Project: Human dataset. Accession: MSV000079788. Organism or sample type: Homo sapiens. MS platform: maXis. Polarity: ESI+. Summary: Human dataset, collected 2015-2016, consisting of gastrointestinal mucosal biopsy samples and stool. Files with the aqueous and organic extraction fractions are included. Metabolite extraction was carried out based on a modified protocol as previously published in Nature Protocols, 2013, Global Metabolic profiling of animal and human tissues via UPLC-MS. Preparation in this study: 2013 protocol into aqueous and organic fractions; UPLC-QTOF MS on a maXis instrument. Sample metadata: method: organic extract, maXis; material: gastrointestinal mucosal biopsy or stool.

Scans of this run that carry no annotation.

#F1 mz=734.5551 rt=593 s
strong (>30%): 184.0698
medium (5-30%): 185.0749 339.2835 591.5520
weak (<5%): 102.0912 120.1513 124.9985 127.0366 143.1371 174.8018 180.9040 183.8892 184.1130 185.0393 192.1805 233.1535 253.1399 257.0177 267.0955 276.1964 294.6815 307.2922 308.2881 321.7661 340.2944 381.1895 410.9931 413.1883 415.3042 417.7179 453.1501 487.3044 592.5533 632.3647 732.5765 734.5566

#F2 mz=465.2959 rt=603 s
strong (>30%): 465.2961
medium (5-30%): 85.9811 95.0833 97.9658 102.9483 109.9846 113.9620 129.9861 139.9916 154.0242 156.9167 160.9891 164.0018 170.9931 185.0045 189.0113 190.0676 191.0087 196.9470 209.1825 212.8728 225.1147 237.9960 259.0185 267.2623 289.0356 295.3214 297.9609 298.9396 313.0209 363.7380 378.1205 423.3133 426.3123 446.1394 447.2864

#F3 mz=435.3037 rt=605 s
strong (>30%): 184.0724 264.2697
medium (5-30%): 102.0888 109.0982 133.1026 140.0033 153.0894 162.9399 175.1464 176.9319 177.0060 180.0161 185.0762 188.0150 189.0030 194.9491 195.0296 209.0818 224.0957 226.0505 233.2027 239.9946 242.0173 257.0186 259.9926 271.1597 271.9753 272.9892 277.0125 287.2034 295.0037 312.2957 347.1669 351.1896 401.1938 413.8439

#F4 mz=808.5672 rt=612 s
strong (>30%): 146.9783 184.0701 625.5032 808.5670
medium (5-30%): 109.0967 264.2646 441.2292 603.5199 604.5262 605.5457 606.5406 626.5110 626.5724 627.5242 627.5746 628.5201 749.4944 750.4996 750.5670 751.5127 751.5771 752.5145
weak (<5%): 60.0603 133.0993 135.1165 164.9888 185.0714 232.0899 330.0995 339.2376 465.2335 618.6008 621.5178 625.5693 745.4117 753.5236

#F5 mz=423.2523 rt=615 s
strong (>30%): 130.9986 145.0144 155.0146 156.9771 158.9940 167.0344 170.9946 172.9902 173.0089 174.9900 181.0520 184.9863 185.0093 187.0065 199.0029 199.0282 203.0294 341.1981 342.2057 343.1939 359.2099 361.2011
medium (5-30%): 98.9573 98.9705 118.9647 126.9688 139.0072 140.9971 142.9989 167.0150 169.0232 181.0279 186.9799 187.0283 190.9994 243.0872

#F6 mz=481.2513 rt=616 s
strong (>30%): 481.2513
medium (5-30%): 104.1306 110.0712 121.1020 124.0178 125.0026 137.0964 151.1529 155.0389 159.1096 174.9142 174.9326 177.0845 188.0143 198.0581 203.0661 233.1566 235.0484 249.2227 272.1290 275.0322 296.3056 323.2204 333.1990 339.2906 340.2901 341.2351 349.1512 366.3166 387.3720 390.2843 425.1889 426.1894 436.4937 459.4379 479.4549

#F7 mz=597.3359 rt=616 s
strong (>30%): 597.3331
medium (5-30%): 167.0109 180.1076 184.0727 184.8901 188.9940 191.0079 195.0705 195.9321 215.8873 225.1915 250.1776 264.2708 271.0381 272.2110 279.7365 290.1210 293.1558 301.1739 309.1192 313.6680 315.7379 318.1727 331.1557 375.2463 399.2813 411.3305 413.1669 420.9529 426.3084 445.1411 448.2289 456.7235 484.3774 520.4436 595.3636

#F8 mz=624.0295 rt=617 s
strong (>30%): 622.0254
medium (5-30%): 477.9853 540.0017
weak (<5%): 331.9506 393.9680 413.9742 415.9692 455.9834 475.9892 541.0042 558.0118 624.0276

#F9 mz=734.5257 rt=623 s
strong (>30%): 184.0627
medium (5-30%): 185.0635 339.2683 637.3079 734.5164
weak (<5%): 112.1021 124.1046 136.1114 151.0960 151.1377 177.1069 186.1744 202.0451 227.1611 254.0805 258.9993 261.1984 274.0847 294.3043 311.0926 338.1765 341.2759 353.1661 368.3003 377.2217 388.1871 421.6913 430.7809 432.0112 436.8087 497.2865 543.8280 549.3395 591.5392 592.5394 717.3309

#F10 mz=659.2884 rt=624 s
strong (>30%): 659.2874
weak (<5%): 126.0550 138.0517 147.1045 149.0298 155.0120 168.9946 179.0263 184.0634 211.1559 213.9856 214.0545 229.0899 240.1227 274.0766 279.9819 284.1850 308.1252 326.2198 337.1157 365.2371 375.4079 381.0131 433.3163 439.3076 462.7343 474.2169 495.5934 517.2692 559.9130 579.3584 604.1234 617.1348 620.3931 648.5904 657.4506

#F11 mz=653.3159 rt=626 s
strong (>30%): 653.3160
medium (5-30%): 281.1212 283.1375 353.1755 367.1924 385.2018 597.2585 598.2598 637.3312
weak (<5%): 159.0777 161.0316 184.0701 204.0821 210.0861 227.0776 237.0733 238.0415 241.0534 255.0698 261.1002 293.1241 297.1117 312.1382 337.1906 351.2022 354.1760 369.2034 424.3162 447.1561 448.1530 457.1413 514.6942 541.1890 595.2198 621.2878 638.3237

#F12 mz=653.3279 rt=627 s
strong (>30%): 653.3295
medium (5-30%): 184.0697 227.0779 281.1333 311.1407 337.1904 353.1830 367.1972 391.0973 447.1655 597.2645 598.2680 637.3339
weak (<5%): 143.1618 161.0341 223.0490 225.0631 226.0672 229.0213 237.1083 255.0757 265.0189 279.1123 283.1435 283.2825 318.3082 337.0212 354.1764 368.1975 386.2282 539.2007 541.2153 585.2297 597.3813 635.3215 651.3876

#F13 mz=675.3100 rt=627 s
strong (>30%): 675.3109
medium (5-30%): 184.0707
weak (<5%): 141.1001 149.1162 184.0117 249.1016 261.1037 264.2646 293.1396 295.1545 295.1861 349.1850 349.6569 367.1984 383.0027 389.2483 399.3289 400.1396 401.3692 406.3145 407.1841 413.3041 425.4425 435.1487 467.0353 478.3250 553.6559 574.1124 596.2207 601.3377 619.2403 643.2823 645.1544 656.3386 658.2616 673.2935

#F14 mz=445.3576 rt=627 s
strong (>30%): 445.3607
medium (5-30%): 93.0638 102.0899 112.1180 118.9783 124.9981 128.1444 156.9774 160.9648 161.0076 162.9465 169.0095 170.9895 180.9818 181.0362 183.0450 184.0719 192.9955 195.9243 196.9925 199.9975 203.0167 208.0177 213.9422 225.1452 239.9873 241.9381 264.1523 272.1235 273.0227 297.9546 306.9876 308.1450 324.1759 394.9003 398.3682

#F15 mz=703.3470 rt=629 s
strong (>30%): 184.0724 393.1808 439.1399 703.3494
medium (5-30%): 339.2892 369.1487 394.1795 440.1490 645.3007 701.4881
weak (<5%): 95.0891 123.0797 133.9686 137.0415 145.9043 268.8178 298.1118 305.1732 307.9316 314.0345 315.1345 339.3667 357.7689 361.2967 395.1815 396.2878 439.2034 440.2305 451.3818 557.4937 562.1028 565.5540 617.4183 645.3591 654.3300 659.2762

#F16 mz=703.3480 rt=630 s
strong (>30%): 184.0728 393.1802 439.1396 703.3442
medium (5-30%): 185.0756 313.2766 339.2851 340.2892 394.1830 418.1556 440.1440 608.2758 701.4703
weak (<5%): 104.1093 117.0749 128.1187 206.7803 214.8438 247.2097 267.2615 268.2740 279.2640 333.2646 338.1876 364.2539 390.2844 395.1827 420.3159 464.6718 487.8129 492.2396 533.0755 627.3218 645.3022 646.3084 701.3714

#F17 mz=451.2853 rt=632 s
strong (>30%): 451.2839
medium (5-30%): 107.0886 114.0928 135.0999 135.1184 137.1361 158.9838 163.0327 168.9717 171.0815 181.0159 184.0749 185.0092 185.9297 191.0548 197.0496 199.0273 212.0668 215.0239 217.9486 229.9475 252.0237 254.7988 264.2710 266.1810 277.1099 279.0889 280.2956 313.2706 314.2177 329.1911 381.6697 383.9566 387.1141 418.8311 449.3579

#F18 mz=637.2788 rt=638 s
strong (>30%): 449.1299 637.2790
medium (5-30%): 147.1087 239.0366 271.1930 450.1347 581.2178 582.2226
weak (<5%): 119.0768 159.0719 181.0245 184.0644 196.0533 197.1263 215.1325 216.1390 231.0708 241.1821 257.0515 264.2588 269.1201 275.0847 287.1299 295.1016 301.1256 313.1073 337.0061 351.1536 369.1630 370.1703 393.0688 451.1319 503.2892 525.1583 583.2276 635.3458

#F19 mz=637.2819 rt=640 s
strong (>30%): 449.1317 637.2822
medium (5-30%): 147.1100 450.1357 581.2209 582.2245
weak (<5%): 133.0835 148.1137 159.0720 213.0601 213.1026 215.1347 227.0396 239.0383 241.1858 253.1826 254.1882 264.2602 264.8348 266.2697 271.1940 272.1959 287.1307 295.0988 297.1830 321.1429 332.1803 362.2452 369.1667 449.1987 451.1386 452.1378 492.2451 525.1595 548.7941 583.2245

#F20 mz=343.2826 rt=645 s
strong (>30%): 184.0711 264.2661
medium (5-30%): 109.1121 110.1027 124.9998 130.9753 135.1137 145.0968 147.0099 151.0306 152.1467 156.8882 160.0260 166.1025 170.9121 170.9719 183.9746 185.0762 186.0755 227.8683 236.2405 242.1956 255.1720 256.2686 256.3132 257.2688 265.2686 267.2833 279.1038 285.2745 289.1282 296.3279 299.1645 315.7962 327.0824 341.3889

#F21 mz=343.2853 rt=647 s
strong (>30%): 184.0720 264.2674
medium (5-30%): 70.0423 80.0486 93.0685 95.0794 97.1000 98.9856 101.9623 108.0874 115.0084 118.9752 121.0986 125.0005 142.0073 145.1106 149.0957 159.9968 161.1050 162.9724 182.1335 182.9150 183.1113 185.0811 193.1990 199.0335 217.9050 220.1762 226.8627 226.9765 228.1880 234.8692 256.2957 265.2671 301.1328 323.2277

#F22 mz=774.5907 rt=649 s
strong (>30%): 184.0723
medium (5-30%): 185.0761 274.0880 605.5520 633.5776 634.5830 772.6108
weak (<5%): 104.1092 125.0025 137.1299 149.1379 162.9267 163.1095 195.0018 212.2091 217.2072 264.2722 267.2622 333.1882 339.2866 340.2847 341.2992 455.1652 461.2669 486.1413 521.2590 549.4316 588.4568 591.5641 601.5590 602.5187 635.5856 666.4736 675.1693 712.5496 774.5901

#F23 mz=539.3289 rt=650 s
strong (>30%): 539.3297
medium (5-30%): 125.0315 152.9963 175.0456 177.9956 181.0532 184.0751 192.0064 198.1475 214.1006 218.0804 240.0975 250.0990 252.2728 254.0788 256.0303 262.0489 264.2814 284.1456 286.1831 293.1557 320.0368 333.1590 350.9920 351.2267 368.6791 378.7584 384.7628 387.7593 388.2174 388.2683 389.2325 389.2599 501.3312 514.5514 536.6204

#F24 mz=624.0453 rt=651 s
strong (>30%): 622.0411
medium (5-30%): 477.9994 540.0160 558.0257
weak (<5%): 331.9601 393.9783 413.9843 415.9795 455.9941 476.0012 541.0201 624.0421

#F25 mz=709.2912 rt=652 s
strong (>30%): 184.0766 185.0780 186.0798 709.2919
medium (5-30%): 124.9999 147.0803 293.1483 314.2838 315.2396 362.2530 374.7956 426.8203
weak (<5%): 133.1053 187.0823 205.1098 210.0961 216.1407 239.2597 249.8783 282.2809 296.1510 297.1953 305.0667 333.1115 333.2892 340.2053 342.3535 361.2888 386.2536 389.2951 414.2706 427.3391 552.3867 682.4127 705.5843 707.4979

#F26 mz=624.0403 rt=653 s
strong (>30%): 622.0353
medium (5-30%): 477.9930 540.0093 558.0206
weak (<5%): 393.9742 415.9775 455.9909 475.9959 541.0122 624.0364

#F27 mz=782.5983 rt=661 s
strong (>30%): 184.0734
medium (5-30%): 264.2688 265.2730 274.0899 363.2884 391.3216 392.2885 420.3236 632.6353 641.5840
weak (<5%): 121.0291 135.1158 146.9824 161.1310 166.0504 185.0830 195.1304 214.0703 227.1811 256.0812 275.0799 275.1194 292.1003 294.3104 322.3489 361.2743 364.3038 389.3032 418.3300 493.5653 501.3816 578.5106 599.4990 601.5190 615.6227 726.5132

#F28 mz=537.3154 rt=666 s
strong (>30%): 537.3157
weak (<5%): 137.0968 139.0072 140.9900 142.9915 163.1128 184.0752 243.1416 251.0279 252.9337 256.1031 264.2679 271.0551 274.0908 312.9721 324.0544 341.2465 343.9381 357.1721 366.7894 369.0580 372.0043 379.0728 391.7789 400.9681 405.2024 426.2725 438.8318 461.0253 464.3476 503.4221 504.2654 517.3276 521.4883 534.7769 535.3256

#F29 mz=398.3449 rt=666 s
strong (>30%): 115.9641 184.0769
medium (5-30%): 58.9578 116.0076 117.9607 121.1061 125.0027 133.9427 142.9787 146.9694 149.0904 158.0165 165.0161 167.9992 176.9845 187.0320 217.0607 226.9734 229.9261 248.9264 252.2671 257.1335 264.2732 265.2708 270.0140 284.2737 291.9359 311.9566 313.8166 331.9561 337.9846 360.8783 373.9684 379.7592 393.9689 395.9883

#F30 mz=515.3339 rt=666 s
strong (>30%): 291.0824 347.1445 403.2071 404.2104 459.2670
medium (5-30%): 93.0658 109.0996 148.1235 161.1349 179.0319 189.1557 197.0109 197.0375 200.0722 204.9774 206.1716 220.0699 236.9789 252.1156 253.1045 260.8571 269.1310 284.0358 284.2636 309.1507 313.2675 316.9018 342.0091 348.1510 385.1955 403.1483 405.2132 443.2736 460.2701 470.9632 508.3715

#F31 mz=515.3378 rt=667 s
strong (>30%): 347.1499 403.2119
medium (5-30%): 115.0622 188.0138 190.0197 197.0462 205.0590 211.2074 213.0632 221.1231 226.9336 247.1682 263.1441 263.7797 265.2766 274.0967 291.0088 291.0866 292.0643 292.1039 293.9937 319.1701 320.9126 327.2356 365.7429 371.8967 375.0814 389.1039 390.7643 401.9995 404.2139 406.8365 447.0903 459.2714 459.3453 460.2959

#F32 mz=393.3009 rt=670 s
strong (>30%): 149.0247 184.0744 264.2722
medium (5-30%): 125.0000 150.0284 170.9986 175.9965 185.0746 209.0862
weak (<5%): 51.9432 96.0871 126.9840 135.1137 140.0072 141.9994 143.0017 151.0325 152.1469 158.9969 167.0649 168.0530 173.0129 179.0422 183.1160 189.0120 199.0040 227.0331 228.2415 236.2323 250.2515 265.1473 265.2758 287.1478 313.1733 372.2797 393.3009

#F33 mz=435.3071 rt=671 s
strong (>30%): 149.0226 184.0746
medium (5-30%): 97.9724 98.9824 99.9737 116.9811 124.9989 125.0223 168.0473 173.0391 180.0046 181.0073 185.0503 185.0724 188.0029 189.0099 193.9998 197.0378 203.0230 208.0529 209.0547 218.1504 222.0727 229.9377 234.0796 240.0926 252.9704 258.0255 264.2712 281.1772 282.0345 289.0107 313.1710 315.2075 373.2726 383.2661

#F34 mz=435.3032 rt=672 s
strong (>30%): 184.0707
medium (5-30%): 102.0907 104.1111 105.0319 111.0816 124.9997 142.9839 145.0146 149.0213 154.0190 158.8822 158.9899 160.9913 167.0500 168.0349 169.0154 170.0008 170.9936 171.9645 174.9884 183.0525 184.0159 194.9960 198.9267 203.0268 205.0548 223.9258 236.9847 252.0994 253.0703 264.2649 279.2049 298.1595 363.0515 380.1519 391.2974

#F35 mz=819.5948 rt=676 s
strong (>30%): 184.0732 633.5802
medium (5-30%): 185.0760 186.0779 634.5823
weak (<5%): 95.0850 124.9967 165.1626 265.2574 339.2874 366.1383 369.3362 380.3169 536.3447 631.5649 632.5645 635.5816 815.6943 816.6982

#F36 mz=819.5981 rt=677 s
strong (>30%): 184.0739
medium (5-30%): 185.0787 632.5721 633.5845 634.5864 635.5945
weak (<5%): 121.1010 123.1183 166.0675 186.0786 204.0877 264.2673 339.2923 342.3076 631.5695

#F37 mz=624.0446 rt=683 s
strong (>30%): 622.0410
medium (5-30%): 477.9973 540.0159 558.0260
weak (<5%): 331.9601 393.9783 413.9843 455.9960 476.0021 624.0462

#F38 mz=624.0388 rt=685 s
strong (>30%): 622.0338
medium (5-30%): 477.9931 540.0095
weak (<5%): 331.9552 393.9743 413.9799 455.9910 475.9969 541.0133 558.0208 624.0363

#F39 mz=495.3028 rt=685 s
strong (>30%): 495.3022
medium (5-30%): 97.9981 123.1183 149.1360 153.0182 167.9934 180.9995 182.9086 184.0179 184.0715 204.0357 231.9347 234.9048 235.9327 241.9396 243.9286 250.9765 263.0277 265.2504 266.0896 273.2250 278.9787 284.0682 300.9976 303.9881 311.9976 316.9856 326.1929 353.3455 363.1947 365.1073 396.9644 422.3524 430.1745 467.7273 492.4640

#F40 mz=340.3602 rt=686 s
strong (>30%): 340.3615
medium (5-30%): 102.0930 105.0741 109.1079 116.1061 116.9644 119.9609 126.0050 126.9730 128.1090 135.1139 139.1150 142.9938 144.1395 158.1511 159.1200 171.9982 172.1729 183.0060 183.1136 184.0778 184.9905 186.1902 201.0096 212.0352 220.1465 221.1711 240.1627 256.2640 262.2555 266.0321 296.0697 296.2993 303.3206 336.2801 338.3830
